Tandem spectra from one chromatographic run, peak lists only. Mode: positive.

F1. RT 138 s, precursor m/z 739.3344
102.054[20]
143.118[54]
144.067[17]
171.114[18]
189.088[19]
199.070[30]
217.080[31]
229.128[19]
232.093[25]
240.098[16]
301.118[21]
333.190[19]
357.170[19]
406.204[16]
420.227[19]
445.209[31]
463.231[27]
534.263[100]
645.294[28]
662.321[47]
680.298[20]
680.828[16]

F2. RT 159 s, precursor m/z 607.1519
127.054[8]
130.047[6]
138.051[6]
226.023[9]
240.093[11]
299.087[6]
301.074[100]
301.140[11]
302.074[22]
303.073[10]
325.054[8]
329.062[19]
329.159[6]
351.061[8]
398.943[6]
418.652[6]
426.132[7]
434.250[6]
443.157[9]
499.191[6]
521.704[6]
533.291[6]

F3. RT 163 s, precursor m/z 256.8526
81.069[30]
82.067[8]
84.084[30]
91.064[10]
95.081[17]
96.100[8]
99.044[15]
101.023[12]
102.041[9]
102.091[100]
108.080[11]
109.099[9]
123.118[44]
124.140[9]
128.101[8]
135.082[8]
145.050[80]
146.051[15]
169.920[8]
202.108[46]
204.116[9]
228.068[9]

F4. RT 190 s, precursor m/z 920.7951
129.101[43]
157.134[49]
158.087[40]
158.966[64]
195.073[56]
213.084[43]
252.072[48]
274.089[43]
310.101[40]
319.175[99]
453.726[42]
503.238[100]
503.731[41]
505.235[44]
677.977[40]
757.429[45]
772.074[44]
778.714[40]
792.946[47]
847.677[45]
905.453[42]
918.660[44]

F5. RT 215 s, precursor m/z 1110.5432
86.096[4]
138.052[4]
182.857[3]
183.148[24]
189.124[4]
191.116[6]
211.144[17]
212.143[5]
219.111[5]
286.176[100]
287.178[17]
348.156[4]
385.245[8]
824.893[4]
939.194[4]
956.470[4]
985.390[3]
994.954[3]
1110.528[4]

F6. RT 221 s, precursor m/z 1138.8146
57.061[5]
138.052[5]
183.148[23]
189.122[5]
204.086[6]
211.146[32]
212.146[11]
233.168[5]
261.161[11]
286.176[100]
287.180[29]
288.177[7]
299.675[4]
385.249[8]
386.248[5]
590.279[5]
812.277[4]
1003.739[5]
1073.254[4]
1075.566[4]
1076.546[4]
1138.800[5]

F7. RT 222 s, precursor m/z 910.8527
84.046[6]
101.070[6]
120.081[15]
157.145[6]
183.151[26]
187.143[7]
189.126[15]
211.144[28]
212.148[6]
233.164[24]
240.305[5]
261.161[9]
286.175[100]
287.179[22]
332.198[12]
348.160[5]
372.182[5]
628.344[5]
730.505[5]
744.373[7]
777.653[5]
800.569[7]

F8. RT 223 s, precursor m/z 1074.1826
183.149[20]
189.124[6]
211.145[16]
212.146[6]
286.176[100]
287.178[14]
288.181[3]
385.242[10]
686.409[3]
775.005[4]
845.716[3]
902.744[3]
979.125[3]
979.460[4]

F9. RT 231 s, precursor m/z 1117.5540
183.150[15]
184.152[5]
189.125[6]
211.145[24]
212.150[4]
270.145[5]
284.158[6]
286.177[100]
287.180[19]
385.244[13]
668.271[6]
774.850[4]
850.377[5]
850.885[4]
859.398[6]
868.387[5]
915.926[7]
916.429[8]
924.937[6]
974.466[9]
974.965[6]
1117.553[9]

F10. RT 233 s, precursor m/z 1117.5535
138.053[17]
211.149[15]
250.133[16]
286.176[46]
311.074[47]
333.063[100]
348.118[18]
355.043[31]
385.240[20]
532.232[15]
687.172[15]
687.281[15]
724.804[15]
765.000[15]
766.882[16]
774.369[24]
774.839[21]
852.403[17]
870.062[15]
924.915[15]
957.468[15]
1114.311[17]

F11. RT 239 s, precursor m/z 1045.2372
86.096[46]
169.134[30]
197.127[44]
212.108[28]
226.082[30]
230.112[37]
231.117[28]
243.108[100]
252.108[28]
333.066[31]
355.121[31]
372.152[60]
415.261[27]
464.230[31]
485.234[27]
519.266[27]
572.336[29]
572.843[38]
701.386[44]
701.865[32]
862.479[38]
863.487[28]

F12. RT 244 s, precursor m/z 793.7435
84.042[26]
101.067[21]
143.047[25]
183.151[81]
185.093[28]
197.133[57]
203.066[22]
211.147[25]
213.088[100]
232.064[26]
284.126[71]
339.203[39]
443.141[29]
607.326[22]
615.341[23]
706.895[25]
756.419[26]
763.451[25]
763.927[69]
764.423[75]
764.942[31]
765.432[25]

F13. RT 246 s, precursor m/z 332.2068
81.073[13]
95.086[11]
105.037[21]
108.091[11]
114.052[11]
118.087[16]
120.096[13]
124.112[100]
137.004[10]
140.137[9]
149.061[8]
167.074[8]
184.920[10]
196.941[10]
229.072[8]
246.995[9]
247.030[13]
256.156[10]
277.229[8]
290.135[10]
292.952[10]
313.200[12]

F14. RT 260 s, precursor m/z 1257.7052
117.063[20]
117.109[22]
126.053[27]
138.054[52]
144.064[28]
168.067[19]
204.088[67]
205.093[28]
212.111[29]
228.133[41]
229.139[23]
253.160[20]
299.171[33]
366.140[100]
412.259[20]
525.345[27]
572.319[19]
740.366[22]
862.473[19]
922.492[19]
1143.648[25]
1147.609[22]

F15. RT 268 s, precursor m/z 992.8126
101.071[48]
136.076[48]
169.133[100]
183.151[36]
197.127[78]
205.119[62]
211.146[49]
280.165[60]
282.180[30]
298.176[41]
325.186[46]
396.223[26]
408.225[33]
426.233[29]
448.229[38]
509.307[32]
572.329[28]
603.349[44]
729.401[34]
834.543[28]
862.482[34]
933.520[29]

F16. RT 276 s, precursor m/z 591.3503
91.054[4]
106.072[3]
129.070[6]
155.085[3]
179.084[4]
191.083[9]
233.133[21]
234.136[7]
235.138[3]
278.190[100]
279.192[23]

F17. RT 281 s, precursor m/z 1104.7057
86.095[37]
115.086[43]
120.083[40]
136.076[100]
183.148[75]
199.129[36]
204.089[59]
209.088[37]
211.144[100]
217.133[38]
226.119[89]
245.131[41]
268.164[58]
318.145[41]
340.165[48]
410.237[60]
453.241[40]
473.239[44]
603.328[39]
889.549[40]
1022.553[38]
1072.566[49]

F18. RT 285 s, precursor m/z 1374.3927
126.054[28]
129.101[18]
138.055[65]
159.087[22]
168.065[41]
169.094[26]
186.076[69]
204.086[100]
205.083[21]
268.167[27]
274.092[23]
366.140[28]
367.233[21]
376.162[25]
377.165[18]
410.247[29]
453.253[31]
569.220[19]
683.377[20]
1088.823[18]
1106.116[19]
1372.223[23]

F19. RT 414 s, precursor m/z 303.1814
91.952[9]
98.069[11]
102.094[10]
121.015[32]
122.032[10]
123.007[11]
137.009[18]
138.013[11]
139.005[12]
139.024[11]
153.004[68]
155.019[28]
156.995[9]
171.015[100]
192.081[9]
200.041[10]
210.885[10]
213.924[10]
218.872[10]
219.083[10]
221.101[20]
263.927[10]

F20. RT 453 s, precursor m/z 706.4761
86.094[13]
86.909[11]
121.065[16]
125.003[8]
133.087[12]
161.086[7]
165.091[18]
184.074[100]
191.109[8]
204.079[7]
223.091[7]
247.206[13]
248.224[7]
291.227[17]
292.232[12]
365.108[11]
454.794[10]
462.782[9]
556.668[7]
603.122[7]
655.650[7]
672.039[7]

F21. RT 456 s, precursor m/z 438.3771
89.060[41]
90.063[13]
93.073[12]
109.072[13]
114.948[13]
133.085[100]
134.098[14]
141.160[12]
148.083[12]
151.095[23]
177.114[17]
184.976[12]
189.098[15]
195.124[15]
199.046[14]
239.147[77]
294.874[15]
298.269[12]
341.378[12]
344.820[13]
371.941[13]
423.850[15]

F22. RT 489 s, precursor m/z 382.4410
118.979[12]
125.003[9]
131.001[14]
150.144[10]
150.956[9]
152.968[10]
153.089[9]
170.030[9]
175.077[9]
177.005[9]
185.902[9]
191.000[9]
193.116[11]
197.120[11]
214.255[13]
215.252[9]
251.105[10]
298.813[12]
306.873[9]
319.171[12]
320.846[10]
382.440[100]

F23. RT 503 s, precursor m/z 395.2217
116.974[28]
130.999[32]
143.000[32]
145.017[19]
155.036[22]
157.014[19]
158.995[40]
170.995[33]
171.036[18]
172.988[21]
173.014[47]
174.991[100]
177.006[21]
184.074[22]
187.005[18]
189.006[58]
190.010[21]
191.002[33]
199.001[17]
199.024[26]
203.022[17]
264.270[23]

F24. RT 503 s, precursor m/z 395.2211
130.998[40]
143.001[37]
153.020[45]
156.982[33]
157.015[36]
158.975[44]
158.994[43]
162.986[40]
170.995[42]
173.012[72]
174.991[100]
175.023[36]
176.984[45]
177.007[38]
184.075[47]
185.011[69]
187.004[39]
187.023[43]
189.008[99]
191.001[54]
191.026[35]
203.023[38]

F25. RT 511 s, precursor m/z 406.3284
102.090[13]
111.108[11]
125.000[37]
165.015[11]
167.031[14]
180.086[14]
184.075[100]
185.014[14]
195.123[11]
207.023[11]
262.254[15]
263.257[13]
264.268[80]
265.269[12]
292.911[11]
319.277[10]
332.258[12]
340.937[14]
360.324[25]
374.818[11]
387.234[11]
406.332[18]

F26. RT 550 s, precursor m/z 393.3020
93.080[5]
121.032[5]
124.042[4]
128.985[4]
130.997[4]
148.979[4]
149.025[100]
150.029[14]
151.032[6]
158.094[4]
163.148[4]
175.150[4]
184.075[13]
189.009[4]
218.966[4]
235.905[4]
269.143[4]
282.182[4]
327.176[4]
329.897[4]
335.182[4]
393.301[10]

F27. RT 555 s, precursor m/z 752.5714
107.098[18]
108.088[32]
109.103[25]
117.093[43]
129.060[26]
135.116[22]
146.985[17]
147.122[38]
175.136[36]
292.302[36]
330.280[30]
331.282[19]
361.280[100]
362.280[41]
363.292[19]
390.277[54]
393.303[24]
570.530[58]
571.533[29]
572.524[22]
694.524[71]
695.532[27]

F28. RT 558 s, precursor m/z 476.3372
115.969[9]
141.000[8]
158.968[9]
165.115[9]
176.086[10]
190.904[9]
193.094[9]
212.816[11]
235.056[21]
236.057[10]
242.856[9]
257.188[9]
291.117[43]
335.074[10]
343.227[10]
345.329[9]
347.182[100]
348.188[24]
372.861[9]
402.855[9]
403.250[24]
428.384[9]

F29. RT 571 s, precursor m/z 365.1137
104.110[10]
109.108[11]
113.057[9]
125.006[13]
149.030[13]
165.128[9]
181.057[10]
184.080[9]
184.894[21]
185.051[10]
199.972[10]
203.058[10]
219.960[11]
229.200[9]
251.173[9]
253.972[9]
264.271[21]
305.087[18]
307.154[9]
329.184[9]
347.107[11]
365.114[100]

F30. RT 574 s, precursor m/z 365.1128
98.977[9]
109.050[8]
109.108[11]
123.126[8]
135.124[9]
140.079[9]
149.030[11]
163.002[10]
184.894[13]
185.040[9]
198.133[9]
206.176[9]
213.017[9]
236.178[9]
257.127[9]
264.271[17]
278.271[9]
280.168[10]
302.237[9]
347.091[9]
363.240[8]
365.111[100]

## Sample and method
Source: Homo sapiens
Instrument: maXis
Method: RPLC positive mode, maXis impact HD
Material: breast milk
Title: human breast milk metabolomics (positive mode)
